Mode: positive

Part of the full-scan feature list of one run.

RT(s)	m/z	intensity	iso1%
464	117.931	5.1e0	-
464	151.148	3.0e0	-
464	552.310	3.0e0	-
465	101.078	5.1e0	-
465	187.964	3.0e0	-
465	370.015	2.0e0	-
465	112.019	3.4e1	-
465	145.931	1.4e1	-
465	153.987	9.5e0	-
465	114.016	4.1e0	-
465	124.963	4.1e0	-
466	119.086	9.1e0	-
466	176.972	5.1e0	-
466	143.962	1.3e1	-
466	337.277	2.0e0	-
467	112.963	1.9e1	-
467	117.955	9.1e0	-
468	147.971	6.2e0	-
468	213.885	4.1e0	-
469	259.891	3.0e0	-
469	158.004	1.8e1	-
470	309.211	4.1e0	-
470	171.995	1.8e1	-
470	242.888	5.1e0	-
470	127.965	4.1e0	-
470	102.130	3.0e0	-
471	110.521	5.1e0	-
471	112.520	9.1e0	-
472	165.986	9.1e0	-
472	101.067	5.1e0	-
472	567.315	1.8e1	-
472	159.969	1.4e1	-
472	140.994	9.6e0	-
473	301.249	9.9e0	-
474	236.936	1.2e1	-
474	112.523	1.1e1	-
475	176.977	5.1e0	-
475	304.883	4.1e0	-
475	145.926	1.2e1	-
475	114.974	1.1e1	-
476	139.989	2.0e1	-
476	137.990	4.9e0	-
476	102.027	4.1e0	-
476	111.985	2.5e1	-
476	115.967	2.4e1	-
476	156.973	1.8e1	-
476	111.771	2.0e0	-
477	114.970	1.4e1	-
477	183.999	3.0e0	-
477	101.966	3.0e0	-
478	113.020	1.1e1	-
478	140.999	8.1e0	-
478	147.976	6.1e0	-
479	184.979	1.3e1	-
479	183.999	3.0e0	-
479	115.961	2.1e1	-
479	179.994	2.0e0	-
480	111.522	1.5e1	-
480	550.319	8.1e0	-
480	131.972	6.1e0	-
480	163.994	5.1e0	-
480	101.011	4.1e0	-
481	679.288	4.1e0	-
482	145.932	1.5e1	-
482	184.985	1.6e1	-
482	117.941	1.1e1	-
483	154.990	2.4e1	-
483	139.988	2.3e1	-
483	102.094	7.1e0	-
484	258.885	1.2e1	-
484	282.227	3.0e0	-
485	115.967	1.9e1	-
485	201.004	1.5e1	-
485	126.965	1.0e1	-
485	110.519	4.1e0	-
486	114.018	6.7e0	-
487	159.969	1.4e1	-
488	114.969	1.3e1	-
488	153.018	3.0e0	-
489	100.510	2.4e1	-
489	111.985	2.6e1	-
489	149.963	9.3e0	-
489	149.030	5.1e0	-
489	143.000	4.1e0	-
489	116.981	3.0e0	-
489	172.996	2.0e0	-
490	195.907	3.0e0	-
491	158.004	2.5e1	-
491	201.008	1.2e1	-
491	243.887	8.1e0	-
491	154.994	2.5e1	-
492	102.512	4.1e0	-
492	100.009	7.8e0	-
492	102.089	5.2e0	-
494	140.996	9.1e0	-
494	116.978	6.1e0	-
494	154.989	2.6e1	-
494	111.983	2.3e1	-
494	112.515	7.1e0	-
496	223.997	3.0e0	-
496	112.086	2.0e0	-
496	100.013	7.1e0	-
496	110.519	7.1e0	-
496	272.898	2.0e0	-
497	258.891	1.2e1	-
497	153.984	6.5e0	-
497	124.955	5.1e0	-
497	153.014	4.1e0	-
497	112.520	1.2e1	-
497	144.991	8.1e0	-
497	223.997	3.0e0	-
497	149.021	3.0e0	-
498	303.892	1.4e1	-
498	102.088	6.1e0	-
499	228.203	2.3e1	-
499	241.888	2.2e1	-
499	102.505	4.2e0	-
499	147.967	9.1e0	-
499	129.956	4.1e0	-
500	143.961	1.8e1	-
500	110.523	6.1e0	-
500	153.967	6.1e0	-
500	125.962	4.1e0	-
500	100.510	2.0e1	-
500	114.968	1.1e1	-
500	160.964	6.1e0	-
500	176.971	4.1e0	-
501	111.987	2.5e1	-
501	497.322	2.0e0	-
501	236.935	1.0e1	-
501	311.213	7.1e0	-
502	129.951	7.1e0	-
502	111.521	1.7e1	-
503	140.999	1.1e1	-
503	391.303	3.0e0	-
504	115.968	1.9e1	-
504	112.960	1.9e1	-
504	126.970	7.1e0	-
504	113.017	1.0e1	-
505	170.975	6.3e0	-
505	155.995	3.0e0	-
505	145.929	2.0e1	-
505	114.974	1.3e1	-
505	293.207	1.1e1	-
505	109.019	5.1e0	-
505	102.033	5.1e0	-
506	199.995	1.1e1	-
506	158.007	1.1e1	-
506	147.971	5.1e0	-
506	256.905	4.1e0	-
507	258.896	1.5e1	-
507	111.983	3.0e1	-
508	101.512	6.8e0	-
508	137.987	4.1e0	-
509	182.975	1.9e1	-
509	100.010	6.1e0	-
509	155.973	4.6e0	-
510	156.971	1.9e1	-
510	143.964	1.8e1	-
510	184.950	5.1e0	-
511	141.003	1.0e1	-
511	243.884	9.1e0	-
512	154.993	2.2e1	-
512	109.514	2.0e0	-
512	102.015	8.1e0	-
512	101.068	5.1e0	-
512	131.963	3.0e0	-
513	303.884	1.2e1	-
513	102.089	6.1e0	-
513	126.961	1.0e1	-
513	100.017	6.1e0	-
513	109.023	4.1e0	-
514	102.012	9.5e0	-
514	115.970	2.2e1	-
514	236.945	1.0e1	-
515	110.019	3.3e1	-
515	153.982	7.1e0	-
515	259.890	5.1e0	-
516	204.962	6.0e0	-
517	155.002	1.9e1	-
517	100.011	1.1e1	-
517	185.989	7.1e0	-
518	142.967	7.1e0	-
518	171.996	1.6e1	-
518	156.965	1.0e1	-
518	208.951	5.6e0	-
519	100.511	2.5e1	-
519	165.984	1.0e1	-
519	125.971	7.1e0	-
520	112.959	1.4e1	-
520	146.973	5.1e0	-
521	126.956	8.1e0	-
521	101.075	7.1e0	-
521	110.516	5.1e0	-
521	453.787	2.0e0	-
521	158.004	1.5e1	-
521	129.953	4.1e0	-
521	148.966	3.0e0	-
522	109.520	2.0e0	-
523	241.885	2.4e1	-
523	102.015	5.1e0	-
524	139.990	2.2e1	-
524	171.991	1.7e1	-
524	112.520	1.0e1	-
524	113.517	2.0e0	-
525	241.896	2.4e1	-
525	111.986	2.7e1	-
525	169.978	2.0e1	10
525	199.988	9.1e0	-
526	243.891	8.5e0	-
526	174.959	5.1e0	-
526	102.512	3.0e0	-
527	145.951	1.2e1	-
527	131.968	5.4e0	-
527	125.968	5.8e0	-
528	140.996	7.1e0	-
528	112.084	3.0e0	-
528	113.014	1.2e1	-
528	117.968	9.1e0	-
528	172.952	3.0e0	-
529	159.965	1.5e1	-
529	165.985	1.1e1	-
529	102.093	6.1e0	-
531	102.095	8.1e0	-
531	116.967	3.0e0	-
531	110.020	3.1e1	-
531	114.971	1.2e1	-
531	111.524	1.1e1	-
531	117.972	7.5e0	-
532	169.983	2.7e1	-
532	140.976	6.1e0	-
533	111.520	2.0e1	-
533	112.520	1.2e1	-
533	144.976	8.1e0	-
533	245.876	4.1e0	-
533	116.982	3.0e0	-
534	143.959	1.7e1	-
534	115.962	1.4e1	-
534	102.012	1.0e1	-
535	110.018	2.8e1	-
535	154.998	2.5e1	-
535	114.975	8.1e0	-
535	100.012	4.1e0	-
535	113.018	1.0e1	-
535	101.018	5.1e0	-
535	131.963	5.1e0	-
535	163.997	4.1e0	-
536	109.020	4.1e0	-
536	101.504	3.0e0	-
536	159.965	1.5e1	-
536	303.877	9.5e0	-
536	149.949	9.2e0	-
537	158.005	1.7e1	-
539	145.958	8.1e0	-
539	140.997	9.1e0	-
539	440.090	6.1e0	-
539	127.038	5.1e0	-
540	386.192	7.1e0	-
540	106.075	6.1e0	-
540	108.962	3.0e0	-
540	154.991	2.2e1	-
540	369.169	1.3e1	-
540	460.285	3.0e0	-
541	102.089	1.0e1	-
541	241.889	2.2e1	-
541	204.972	6.8e0	-
541	482.110	6.1e0	-
542	267.125	2.8e1	-
542	790.389	1.6e1	-
542	126.959	1.2e1	-
542	137.986	8.7e0	-
542	129.952	5.1e0	-
542	148.984	4.1e0	-
542	388.740	4.1e0	-
542	213.879	5.1e0	-
543	404.207	3.1e1	-
543	490.102	5.1e0	-
544	159.961	1.7e1	-
544	102.135	4.1e0	-
544	114.970	1.2e1	-
544	185.984	5.1e0	-
544	192.996	3.0e0	-
544	390.567	2.0e0	-
544	306.894	2.0e0	-
545	130.008	7.1e0	-
545	155.992	6.1e0	-
546	241.884	2.6e1	-
546	100.012	7.1e0	-
546	102.034	6.1e0	-
546	100.957	3.0e0	-
546	433.254	1.3e1	-
547	158.002	2.0e1	-
547	486.092	1.9e1	-
547	110.524	6.4e0	-
547	101.011	4.1e0	-
547	103.956	3.0e0	-
547	156.963	1.1e1	-
547	165.982	1.0e1	-
547	489.299	4.1e0	-
547	151.970	3.0e0	-
549	241.890	2.2e1	-
549	171.996	1.9e1	-
549	282.919	7.1e0	-
549	139.986	2.5e1	-
549	389.183	1.4e1	-
549	369.171	8.1e0	-
549	188.969	3.0e0	-
550	121.070	2.6e1	-
550	169.982	1.9e1	-
550	154.991	1.7e1	-
550	112.518	7.1e0	-
551	466.218	2.4e1	-
551	589.032	4.1e0	-
552	101.070	3.0e0	-
552	476.280	3.0e0	-
553	387.802	4.1e0	-
553	275.900	5.1e0	-
553	178.993	5.1e0	-
554	158.003	1.8e1	-
554	253.908	4.1e0	-
554	119.959	3.0e0	-
554	114.014	3.0e0	-
554	119.058	2.0e0	-
554	149.947	9.1e0	-
554	141.001	8.0e0	-
554	234.020	3.0e0	-
555	140.992	1.6e1	-
555	492.111	2.0e0	-
555	100.965	2.0e0	-
555	115.966	2.3e1	-
555	171.993	1.9e1	-
555	156.974	1.7e1	-
555	284.918	7.1e0	-
556	241.887	2.3e1	-
556	111.519	2.0e1	-
556	475.245	1.2e1	-
556	102.094	1.1e1	-
556	102.031	4.2e0	-
556	121.066	2.6e1	-
556	129.959	3.0e0	-
558	139.989	2.9e1	-
558	182.980	2.3e1	-
558	419.232	1.5e1	-
558	303.895	1.2e1	-
558	111.983	2.2e1	-
558	102.097	6.1e0	-
558	176.971	5.1e0	-
558	102.012	3.0e0	-
558	148.971	3.0e0	-
559	159.965	1.8e1	-
559	101.968	3.0e0	-
559	417.240	2.0e0	-
559	111.523	1.6e1	-
559	130.014	7.1e0	-
560	143.964	2.0e1	-
560	165.985	1.0e1	-
560	201.004	1.4e1	-
560	127.970	1.0e1	-
560	163.987	5.1e0	-
561	100.011	9.1e0	-
562	110.019	3.6e1	-
562	158.005	1.6e1	-
562	213.888	6.8e0	-
562	101.020	3.0e0	-
562	410.782	3.0e0	-
562	148.971	3.0e0	-
564	169.981	2.3e1	-
564	102.026	7.1e0	-
564	125.964	7.1e0	-
564	100.016	6.1e0	-
564	243.882	5.1e0	-
564	160.966	5.1e0	-
564	129.959	5.1e0	-
565	156.970	1.4e1	-
565	337.277	2.0e0	-
565	201.007	1.2e1	-
566	117.959	1.8e1	-
566	140.995	1.4e1	-
566	102.015	6.9e0	-
566	125.969	6.1e0	-
567	241.893	2.5e1	-
567	149.953	9.1e0	-
567	153.008	7.1e0	-
567	117.930	6.1e0	-
568	199.987	8.1e0	-
568	111.519	2.0e1	-
570	154.995	3.1e1	-
570	195.996	2.0e0	-
570	100.510	2.8e1	-
570	102.087	5.1e0	-
570	178.992	4.1e0	-
571	184.985	2.0e1	-
571	139.987	2.4e1	-
571	144.989	9.1e0	-
571	124.960	6.1e0	-
571	242.906	5.1e0	-
572	139.992	2.7e1	-
572	171.991	2.0e1	-
572	100.014	1.0e1	-
572	149.026	5.1e0	-
